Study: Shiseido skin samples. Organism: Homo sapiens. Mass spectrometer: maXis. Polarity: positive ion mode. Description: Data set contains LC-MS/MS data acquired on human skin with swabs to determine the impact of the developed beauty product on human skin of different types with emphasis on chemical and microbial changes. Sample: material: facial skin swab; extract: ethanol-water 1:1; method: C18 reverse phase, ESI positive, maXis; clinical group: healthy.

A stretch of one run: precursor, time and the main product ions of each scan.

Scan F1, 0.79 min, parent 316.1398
	316.1393 : 100
	308.3396 : 11
	299.0952 : 11
	298.1783 : 17
	292.0471 : 8
	281.1534 : 9
	276.1187 : 12
	271.0146 : 8
	268.9160 : 9
	228.1196 : 8
	213.0597 : 10
	209.0678 : 9
	183.0658 : 12
	169.1302 : 8
	168.1040 : 8
	166.0849 : 10
	155.0818 : 9
	141.0639 : 8
	123.0788 : 10
	106.0479 : 25
	105.0683 : 13
	95.0874 : 17

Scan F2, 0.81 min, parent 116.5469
	115.0049 : 94
	114.0493 : 75
	98.9627 : 100
	82.0157 : 77

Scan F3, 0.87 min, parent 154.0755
	154.0756 : 100
	151.0290 : 1
	142.0578 : 2
	139.0963 : 2
	137.1059 : 1
	136.1063 : 3
	134.0606 : 11
	133.0167 : 1
	132.0434 : 2
	125.0565 : 2
	125.0013 : 1
	119.1046 : 1
	118.0962 : 3
	115.0057 : 1
	114.0449 : 4
	113.9654 : 1
	112.9565 : 1
	106.9883 : 1
	105.0360 : 5
	97.0978 : 1
	87.0228 : 1

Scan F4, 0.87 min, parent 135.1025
	132.0070 : 36
	130.9802 : 28
	126.0466 : 68
	118.0938 : 35
	117.0906 : 100
	116.9848 : 18
	114.0442 : 35
	99.0787 : 36
	91.0554 : 21
	77.0617 : 37

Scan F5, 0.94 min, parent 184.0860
	184.0877 : 74
	181.0338 : 11
	163.0241 : 17
	162.0052 : 26
	159.9663 : 22
	154.0745 : 44
	154.0514 : 19
	143.9835 : 20
	126.0436 : 100
	117.0413 : 19
	113.9656 : 24
	84.9589 : 16

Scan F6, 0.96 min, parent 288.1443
	288.1458 : 94
	286.1775 : 12
	270.1404 : 14
	269.1604 : 26
	269.0542 : 12
	268.1497 : 12
	261.1257 : 11
	259.0440 : 28
	247.1763 : 16
	243.1345 : 21
	241.0321 : 13
	228.1329 : 18
	221.1236 : 11
	207.0301 : 12
	200.0813 : 12
	174.0972 : 12
	166.1625 : 11
	158.0855 : 13
	157.0868 : 20
	154.0745 : 100
	91.0491 : 17
	90.9785 : 14

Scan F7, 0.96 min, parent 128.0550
	126.0525 : 11
	118.9352 : 60
	117.0464 : 45
	114.0461 : 70
	108.0347 : 13
	105.0399 : 100
	103.0084 : 8
	96.0324 : 61
	87.0289 : 37

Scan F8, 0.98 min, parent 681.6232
	678.9383 : 12
	649.8342 : 14
	614.5708 : 33
	599.3096 : 13
	589.0498 : 12
	568.0467 : 17
	556.5460 : 30
	549.9442 : 13
	548.5449 : 27
	548.0341 : 53
	547.7115 : 13
	547.5313 : 100
	532.5317 : 16
	461.5030 : 16
	457.0877 : 22
	348.1476 : 11
	307.1425 : 26
	209.0752 : 14
	171.0364 : 25
	156.0777 : 16
	154.0755 : 91
	154.0542 : 24

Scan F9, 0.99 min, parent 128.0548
	118.0367 : 27
	117.0466 : 20
	115.0078 : 32
	114.0451 : 89
	111.0422 : 33
	105.0393 : 70
	101.0590 : 9
	99.0014 : 55
	96.0341 : 100
	87.0228 : 22

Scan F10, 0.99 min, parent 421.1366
	421.1402 : 34
	375.0275 : 9
	354.1103 : 11
	309.1082 : 13
	306.0569 : 24
	305.0529 : 100
	305.0072 : 9
	289.0998 : 22
	287.1335 : 11
	287.0414 : 46
	285.0727 : 9
	280.0797 : 9
	274.1129 : 8
	259.0352 : 17
	241.0361 : 15
	229.0778 : 14
	226.1600 : 14
	212.0677 : 9
	211.0661 : 23
	194.0619 : 8
	191.0628 : 29
	157.0683 : 12

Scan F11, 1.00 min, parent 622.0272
	622.0324 : 100
	558.0405 : 6
	556.5955 : 10
	550.9883 : 5
	540.0014 : 10
	528.1138 : 6
	484.9950 : 5
	478.0159 : 6
	455.9863 : 14
	445.9930 : 7
	391.9637 : 8
	374.8107 : 8
	358.0071 : 12
	351.9630 : 7
	351.9393 : 5
	340.0324 : 8
	290.9234 : 7
	289.9963 : 6
	250.9155 : 10
	248.9774 : 6
	233.1142 : 9
	205.0341 : 7

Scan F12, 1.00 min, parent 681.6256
	677.9967 : 16
	614.5787 : 22
	565.0874 : 10
	556.5426 : 18
	551.7270 : 10
	550.8401 : 14
	548.0168 : 10
	547.6813 : 11
	547.5314 : 54
	497.5487 : 11
	433.1033 : 12
	384.9729 : 10
	352.9762 : 11
	345.0298 : 14
	336.9106 : 10
	308.1463 : 11
	307.1479 : 32
	275.1538 : 9
	209.0668 : 13
	171.0343 : 12
	157.0807 : 11
	154.0778 : 100

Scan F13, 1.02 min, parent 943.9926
	943.9880 : 100
	923.3912 : 2
	897.0468 : 5
	776.8513 : 6
	753.9068 : 3
	746.9868 : 6
	649.0980 : 8
	564.7974 : 5
	556.0522 : 5
	542.7211 : 6
	504.8008 : 2
	473.9388 : 9
	434.9941 : 9
	401.0885 : 13
	285.0265 : 2

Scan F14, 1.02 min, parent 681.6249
	557.0439 : 18
	556.5712 : 23
	548.7803 : 14
	548.5292 : 17
	548.0302 : 52
	547.5340 : 100
	529.9033 : 19
	527.9321 : 16
	451.0309 : 15
	392.3317 : 26
	377.0389 : 15
	331.2132 : 17
	321.9262 : 23
	320.8979 : 14
	307.1673 : 17
	307.1132 : 14
	295.0096 : 20
	247.9294 : 18
	237.0541 : 15
	186.0314 : 19
	173.0452 : 17
	154.0745 : 79

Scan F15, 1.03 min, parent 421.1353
	421.1307 : 31
	401.8015 : 13
	396.0585 : 16
	390.9009 : 12
	377.1328 : 16
	354.1186 : 13
	307.1472 : 25
	307.1034 : 26
	305.0513 : 68
	290.0981 : 13
	289.0929 : 15
	287.0390 : 100
	284.9909 : 12
	259.0557 : 13
	241.0346 : 19
	229.0724 : 36
	211.0636 : 22
	209.0711 : 13
	201.0146 : 21
	193.0558 : 23
	191.0609 : 18
	132.1014 : 16

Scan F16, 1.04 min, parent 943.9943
	943.9947 : 100
	938.0865 : 2
	880.0308 : 7
	766.8862 : 1
	704.9118 : 3
	667.6237 : 2
	658.7614 : 5
	655.9521 : 11
	650.9144 : 5
	603.3011 : 3
	538.9468 : 7
	463.8228 : 2
	457.1428 : 3
	453.9557 : 8
	402.0706 : 8
	317.1945 : 2
	291.8448 : 2

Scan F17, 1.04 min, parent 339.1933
	337.1080 : 24
	319.2261 : 9
	316.8940 : 3
	312.9131 : 9
	307.8985 : 16
	306.9671 : 13
	304.0065 : 7
	303.2981 : 11
	254.9475 : 18
	249.1598 : 5
	221.0617 : 14
	206.1076 : 11
	205.0984 : 44
	189.0788 : 9
	188.0714 : 100
	180.0728 : 16
	171.1198 : 11
	157.1074 : 16
	147.0587 : 10
	84.9607 : 16

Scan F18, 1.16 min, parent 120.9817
	120.9815 : 54
	102.9685 : 74
	102.0123 : 13
	97.0261 : 27
	88.0205 : 24
	84.9826 : 13
	84.9603 : 100

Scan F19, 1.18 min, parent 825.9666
	825.9561 : 100
	796.0379 : 11
	760.6579 : 6
	748.7043 : 12
	743.2288 : 10
	701.7083 : 9
	695.9454 : 12
	693.9343 : 14
	690.8506 : 17
	689.5168 : 9
	646.7191 : 9
	641.7050 : 9
	622.0067 : 10
	597.1508 : 7
	583.9299 : 12
	563.9252 : 8
	484.9436 : 10
	469.9169 : 20
	408.8290 : 7
	354.9112 : 15
	266.8839 : 11
	259.9578 : 19

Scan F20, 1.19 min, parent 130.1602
	130.1606 : 100
	113.9626 : 12

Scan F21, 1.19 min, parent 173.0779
	173.0813 : 100
	158.0229 : 17
	155.1015 : 10
	154.0785 : 23
	153.0919 : 21
	142.9845 : 25

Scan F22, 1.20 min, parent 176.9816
	176.9817 : 100
	159.9680 : 18
	158.9689 : 55
	151.0174 : 15
	141.9572 : 17
	139.9634 : 19

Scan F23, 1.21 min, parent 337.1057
	337.1046 : 100
	326.9081 : 9
	321.2249 : 21
	316.8940 : 11
	300.8856 : 9
	299.1310 : 27
	296.9020 : 23
	291.8916 : 15
	244.1140 : 3
	230.1371 : 28
	219.1390 : 15
	209.0766 : 14
	205.0942 : 17
	188.0760 : 42
	166.0841 : 24
	151.0937 : 4
	101.0619 : 18

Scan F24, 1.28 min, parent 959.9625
	959.9636 : 100
	958.0763 : 12
	957.9804 : 52
	957.9129 : 14
	916.0284 : 12
	816.6656 : 17
	789.9758 : 15
	789.8887 : 5
	710.6866 : 23
	688.8607 : 22
	661.8793 : 22
	657.9675 : 17
	559.9288 : 16
	431.9584 : 18
	337.9589 : 31
	227.1091 : 21
	165.9559 : 25

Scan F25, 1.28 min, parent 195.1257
	178.9841 : 18
	177.9782 : 19
	176.9834 : 100
	167.0479 : 18
	163.0419 : 24
	151.0909 : 18
	140.9572 : 23
	138.9352 : 14
	136.0721 : 16
	135.1023 : 13

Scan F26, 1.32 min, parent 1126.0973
	1049.9805 : 5
	968.7444 : 5
	961.5771 : 4
	943.9521 : 4
	923.0911 : 5
	923.0193 : 17
	922.0148 : 53
	921.8476 : 4
	894.7617 : 5
	868.8488 : 4
	793.0048 : 4
	791.9003 : 4
	782.9404 : 3
	695.9886 : 3
	511.3965 : 10
	496.9690 : 6
	227.0781 : 5
	206.1083 : 21
	205.0970 : 100
	188.0701 : 50
	157.0849 : 5
	146.0561 : 5

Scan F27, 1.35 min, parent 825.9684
	825.9622 : 100
	772.4749 : 8
	721.9462 : 8
	715.8315 : 8
	694.9449 : 10
	654.3906 : 8
	622.9732 : 11
	622.0299 : 12
	581.9273 : 19
	577.9576 : 7
	576.5789 : 9
	561.9407 : 8
	469.9258 : 10
	451.9515 : 7
	451.9058 : 12
	449.9170 : 11
	377.9074 : 7
	346.9454 : 8
	335.8966 : 9
	317.8938 : 8
	315.9157 : 7
	245.8898 : 11

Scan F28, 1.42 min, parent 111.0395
	98.9172 : 37
	97.0277 : 69
	90.0082 : 100
	74.9758 : 58

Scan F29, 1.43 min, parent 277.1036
	277.1039 : 100
	266.9474 : 7
	252.9636 : 18
	237.0618 : 13
	234.9588 : 9
	233.1284 : 13
	230.9331 : 15
	220.0836 : 8
	219.0094 : 7
	205.0227 : 10
	117.0927 : 17
	117.0691 : 13

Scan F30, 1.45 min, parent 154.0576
	154.0580 : 100
	142.9806 : 36
	136.9510 : 27
	135.9644 : 24
	124.9994 : 41

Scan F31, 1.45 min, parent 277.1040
	277.1058 : 100
	260.9510 : 5
	259.1078 : 5
	257.9722 : 18
	257.2393 : 4
	255.9407 : 9
	252.9699 : 12
	237.0639 : 7
	234.9527 : 13
	233.1734 : 13
	217.9405 : 8
	203.0568 : 7
	173.0501 : 8
	97.9944 : 6

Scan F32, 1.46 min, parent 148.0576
	148.0540 : 25
	139.0513 : 100
	126.0291 : 8

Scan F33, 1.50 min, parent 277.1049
	277.1063 : 100
	272.9297 : 8
	270.9194 : 5
	268.9458 : 7
	252.9603 : 5
	237.0718 : 7
	234.9477 : 13
	214.9151 : 7
	180.9414 : 6
	157.0875 : 5
	156.0606 : 9
	151.1084 : 10
	149.0226 : 6

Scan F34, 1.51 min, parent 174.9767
	174.9728 : 100
	158.9541 : 14
	156.9642 : 15
	141.0502 : 15
	138.9559 : 37

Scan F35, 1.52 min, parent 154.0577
	154.0557 : 100
	145.0626 : 20
	142.9823 : 17
	132.0421 : 35
	131.9750 : 11
	122.0344 : 14
	105.0388 : 8

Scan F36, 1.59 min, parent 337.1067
	337.1046 : 100
	332.2250 : 7
	331.9424 : 6
	328.9180 : 9
	320.2983 : 10
	312.9271 : 7
	310.9116 : 11
	309.2293 : 5
	300.9012 : 10
	293.0652 : 24
	275.8997 : 17
	264.0414 : 8
	193.0848 : 9
	157.0917 : 10
	123.1160 : 10
	120.0848 : 14

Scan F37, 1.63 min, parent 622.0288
	622.0291 : 100
	619.2497 : 3
	602.0099 : 4
	577.6780 : 3
	557.9910 : 3
	540.0068 : 14
	490.9048 : 4
	478.9732 : 3
	475.9869 : 4
	457.9767 : 3
	446.8638 : 4
	413.9706 : 5
	397.0209 : 4
	393.9669 : 7
	381.3435 : 4
	347.9648 : 5
	333.9499 : 4
	312.9330 : 3
	309.9595 : 4
	290.9419 : 3
	274.9271 : 3
	145.0067 : 4

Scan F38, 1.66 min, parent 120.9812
	120.9800 : 100
	102.9712 : 77
	102.0570 : 27
	97.0275 : 44
	84.9596 : 66

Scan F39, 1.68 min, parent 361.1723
	361.1769 : 100
	350.9120 : 24
	345.9759 : 34
	343.1842 : 30
	342.2361 : 23
	341.2258 : 30
	332.2184 : 46
	330.3900 : 45
	310.8402 : 34
	302.1425 : 35
	296.8678 : 31
	290.8906 : 25
	289.9129 : 35
	288.1862 : 42
	266.0957 : 41
	263.1011 : 38
	251.0861 : 24
	234.9514 : 24
	227.1785 : 43
	210.1222 : 26
	169.1091 : 36
	128.0811 : 32

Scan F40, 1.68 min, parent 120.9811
	120.9832 : 50
	109.0564 : 32
	102.9698 : 59
	97.0192 : 29
	84.9591 : 100

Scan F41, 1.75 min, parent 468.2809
	434.8341 : 6
	418.1542 : 8
	412.8313 : 4
	405.8292 : 11
	398.8396 : 7
	393.3440 : 9
	375.8242 : 7
	288.9553 : 8
	265.1576 : 10
	242.9901 : 5
	240.1501 : 20
	239.1483 : 11
	231.1730 : 14
	231.1439 : 12
	230.1397 : 100
	229.1564 : 19
	222.1372 : 7
	219.0884 : 7
	215.8839 : 8
	198.1116 : 6
	140.1040 : 10
	112.1090 : 9

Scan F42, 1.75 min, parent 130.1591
	130.1595 : 100
	88.0223 : 16

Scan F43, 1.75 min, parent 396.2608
	396.2607 : 35
	394.1951 : 15
	386.8785 : 18
	358.9897 : 26
	354.8904 : 11
	352.1853 : 11
	339.8636 : 22
	330.9246 : 15
	307.0976 : 13
	293.2266 : 15
	239.8096 : 3
	239.1518 : 72
	218.0488 : 8
	159.1205 : 17
	158.1154 : 100
	133.0891 : 15
	95.0854 : 16

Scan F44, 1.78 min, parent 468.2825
	468.2804 : 24
	460.4828 : 12
	445.2099 : 15
	433.1907 : 11
	432.4188 : 13
	430.8606 : 12
	426.2433 : 14
	396.9074 : 14
	353.1882 : 13
	352.0693 : 13
	331.1949 : 15
	292.0924 : 13
	264.0749 : 12
	251.1135 : 16
	239.1476 : 23
	232.1448 : 14
	231.1691 : 24
	230.1411 : 100
	229.1551 : 17
	208.0788 : 18
	123.0796 : 12
	95.0875 : 16

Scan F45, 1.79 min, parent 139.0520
	139.0516 : 100
	135.0471 : 10
	126.0462 : 19
	125.9834 : 10
	120.9753 : 10
	117.0392 : 14
	104.0334 : 11
	102.9685 : 18
	101.9976 : 14
	100.9941 : 9
	95.0861 : 10
	84.9609 : 6
	81.9797 : 11

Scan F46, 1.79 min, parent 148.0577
	148.0575 : 100
	145.0141 : 9
	141.1528 : 4
	139.0507 : 64
	129.9594 : 6
	129.0193 : 4
	126.0419 : 9
	117.9622 : 6

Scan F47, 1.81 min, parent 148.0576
	148.0564 : 60
	139.1235 : 8
	139.0533 : 100
	135.0480 : 11
	130.0037 : 8
	122.0408 : 12
	119.0030 : 9
	117.0414 : 15

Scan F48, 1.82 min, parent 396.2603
	391.8649 : 40
	381.2689 : 19
	367.0012 : 22
	351.1957 : 29
	351.1320 : 51
	332.8555 : 35
	316.1388 : 35
	313.0941 : 17
	308.9036 : 24
	307.1081 : 17
	301.0609 : 15
	286.9973 : 28
	281.0854 : 17
	240.1603 : 24
	239.1505 : 100
	227.0846 : 27
	221.1303 : 28
	187.0732 : 21
	159.1136 : 33
	158.1185 : 80
	115.0744 : 27
	95.0869 : 56

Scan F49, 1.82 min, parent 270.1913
	254.1326 : 23
	252.9700 : 48
	251.2059 : 60
	250.9467 : 21
	247.0091 : 25
	240.1485 : 23
	239.1522 : 100
	234.9472 : 28
	233.0093 : 43
	225.0757 : 32
	216.9473 : 50
	198.9373 : 24
	161.1356 : 42

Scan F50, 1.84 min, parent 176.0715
	176.0686 : 100
	159.9521 : 7
	159.0286 : 13
	158.9723 : 9
	156.9621 : 24
	140.9692 : 12
	132.0541 : 10
	125.0121 : 16
	106.9816 : 10
	93.0566 : 11
	84.9589 : 17

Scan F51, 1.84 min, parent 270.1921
	268.1428 : 13
	255.2336 : 18
	252.9668 : 48
	252.1295 : 33
	250.9436 : 15
	240.9725 : 24
	237.0009 : 13
	234.9505 : 100
	229.0335 : 16
	211.0993 : 22
	192.9048 : 15
	181.1930 : 5
	178.0200 : 34
	157.0835 : 14
	144.0830 : 17
	104.0779 : 22
	95.0619 : 35

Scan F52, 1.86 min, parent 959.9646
	958.1335 : 35
	957.9996 : 100
	949.9827 : 55
	940.9907 : 44
	857.6151 : 77
	850.1218 : 36
	842.8182 : 49
	818.7709 : 41
	781.9688 : 32
	770.5704 : 67
	744.7480 : 58
	714.9674 : 35
	684.3147 : 51
	677.9633 : 33
	661.9636 : 33
	626.6987 : 38
	601.9600 : 87
	579.9074 : 54
	376.8558 : 53
	248.9147 : 49
	185.0884 : 54
	129.0542 : 46

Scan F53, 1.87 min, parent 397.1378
	395.1994 : 3
	366.1953 : 3
	352.1401 : 15
	351.1329 : 100
	351.0919 : 4
	348.8835 : 5
	338.8887 : 5
	333.1324 : 6
	314.8924 : 5
	307.1108 : 13
	305.9684 : 6
	281.0932 : 5
	270.8784 : 8
	263.0824 : 9
	255.0689 : 4
	252.0761 : 5
	239.0456 : 4
	237.0621 : 5
	236.0690 : 6
	233.0737 : 4
	220.0560 : 8
	189.0480 : 5

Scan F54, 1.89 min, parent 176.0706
	176.0698 : 100
	167.0578 : 11
	154.0579 : 25
	141.9555 : 5
	139.1138 : 6
	133.9765 : 6
	132.0336 : 6
	131.0025 : 6
	126.0451 : 12
	97.1002 : 9
	95.0876 : 11

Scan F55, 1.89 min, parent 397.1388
	381.1781 : 7
	377.8149 : 5
	376.1655 : 4
	373.2330 : 5
	367.3804 : 5
	352.1371 : 15
	351.1328 : 100
	350.7815 : 5
	348.8803 : 4
	307.1064 : 21
	306.9942 : 5
	306.8946 : 6
	291.0785 : 4
	281.0948 : 5
	263.0835 : 25
	246.0839 : 5
	190.0495 : 7
	189.0462 : 10
	156.0802 : 7
	152.0556 : 4
	148.0613 : 5
	130.0677 : 5

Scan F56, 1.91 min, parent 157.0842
	157.0848 : 100
	141.0866 : 4
	138.0531 : 5
	123.0811 : 12
	102.9692 : 6
	97.0648 : 6
	95.0883 : 17

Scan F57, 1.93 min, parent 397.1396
	363.7895 : 5
	353.3009 : 3
	352.1366 : 15
	351.1337 : 100
	307.1031 : 18
	275.8896 : 3
	263.0787 : 5
	219.0543 : 7
	110.0693 : 3

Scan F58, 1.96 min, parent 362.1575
	360.2264 : 39
	347.1188 : 36
	346.1305 : 89
	345.2257 : 32
	345.1356 : 79
	343.2076 : 62
	336.9099 : 35
	332.2231 : 55
	326.1010 : 35
	325.1736 : 45
	318.9010 : 32
	311.1466 : 41
	304.1901 : 53
	303.1425 : 100
	289.1650 : 59
	277.1212 : 34
	269.1181 : 36
	256.1197 : 35
	255.0419 : 43
	245.1283 : 37
	215.1074 : 45
	115.0403 : 34

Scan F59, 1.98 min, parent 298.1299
	298.1287 : 100
	296.1667 : 8
	295.0481 : 9
	280.2330 : 6
	275.0440 : 7
	270.9144 : 6
	257.2469 : 6
	252.9103 : 7
	251.1769 : 6
	240.0416 : 8
	237.1453 : 8
	234.1163 : 10
	224.1377 : 5
	209.1426 : 6
	206.1253 : 6
	200.0570 : 6
	195.1256 : 8
	157.0829 : 6
	155.0871 : 7
	140.0338 : 7
	95.1188 : 7
	93.0730 : 8

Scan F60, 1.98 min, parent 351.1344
	351.1307 : 100
	349.1993 : 11
	331.2222 : 10
	315.6842 : 19
	312.0176 : 11
	310.8692 : 10
	310.1777 : 9
	308.1178 : 10
	307.1100 : 22
	303.1423 : 10
	263.0803 : 21
	238.0396 : 14
	237.0678 : 15
	233.0670 : 17
	220.0497 : 9
	216.0159 : 9
	203.9143 : 13
	201.0884 : 11
	178.0545 : 12
	136.0737 : 12
	101.0608 : 18
	100.0412 : 16

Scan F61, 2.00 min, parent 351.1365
	351.1384 : 100
	339.9112 : 17
	333.1969 : 18
	332.8864 : 11
	332.0803 : 23
	331.0834 : 15
	314.9185 : 10
	312.0334 : 12
	307.0997 : 11
	303.1118 : 15
	272.8823 : 10
	263.0732 : 18
	253.0402 : 18
	226.1254 : 19
	217.1057 : 17
	213.0865 : 19
	204.0514 : 14
	189.0468 : 15
	180.1080 : 21
	166.0882 : 11
	152.1003 : 17
	138.0066 : 18

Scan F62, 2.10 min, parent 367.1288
	367.1274 : 4
	322.1264 : 14
	321.1227 : 100
	277.0963 : 20
	251.0808 : 12
	233.0691 : 10
	207.0542 : 7
	189.0426 : 6

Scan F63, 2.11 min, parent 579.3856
	579.3862 : 75
	321.1237 : 13
	298.2198 : 15
	297.2172 : 77
	295.1670 : 9
	284.1811 : 6
	283.1741 : 49
	281.1960 : 12
	280.1905 : 100
	262.1798 : 3
	234.1853 : 22
	233.0661 : 3
